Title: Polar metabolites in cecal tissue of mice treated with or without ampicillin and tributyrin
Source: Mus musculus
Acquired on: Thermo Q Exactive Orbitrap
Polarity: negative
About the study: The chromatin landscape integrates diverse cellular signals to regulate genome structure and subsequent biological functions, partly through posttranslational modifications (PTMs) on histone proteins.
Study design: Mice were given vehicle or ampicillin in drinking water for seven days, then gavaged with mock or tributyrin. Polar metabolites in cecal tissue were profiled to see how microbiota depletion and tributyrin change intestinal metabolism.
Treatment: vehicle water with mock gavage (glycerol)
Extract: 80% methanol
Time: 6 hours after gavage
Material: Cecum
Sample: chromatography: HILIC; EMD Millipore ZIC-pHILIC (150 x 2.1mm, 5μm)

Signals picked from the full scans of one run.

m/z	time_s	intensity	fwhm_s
72.993	449	2.6e5	23
91.030	449	2.4e5	28
228.051	449	8.5e4	21
202.073	449	4.3e4	19
113.055	449	3.7e4	23
468.239	450	3.5e4	36
110.976	451	3.0e5	6
121.030	451	1.5e5	54
145.014	451	7.4e4	32
184.062	451	7.0e4	21
148.061	451	5.7e4	19
84.020	451	4.8e4	25
148.991	451	3.9e4	35
60.962	451	3.7e4	17
120.020	451	3.4e4	31
450.156	452	6.4e4	13
91.040	453	1.6e5	21
255.099	453	1.4e5	15
60.931	453	5.1e4	15
243.160	453	3.7e4	38
137.083	453	3.5e4	63
482.757	454	4.4e4	46
301.104	455	1.1e5	15
117.997	455	3.9e4	15
61.055	455	3.6e4	31
164.986	457	1.8e5	25
60.978	457	1.1e5	6
79.957	457	4.9e4	8
482.255	457	7.3e4	46
515.302	457	6.4e4	27
269.046	459	4.0e4	15
122.988	459	3.7e4	25
128.035	461	2.1e5	69
115.040	461	1.9e5	21
114.936	461	8.9e4	19
191.057	461	3.7e4	23
91.030	463	3.1e5	10
121.052	463	3.1e5	8
133.052	463	2.6e5	8
136.052	463	2.2e5	10
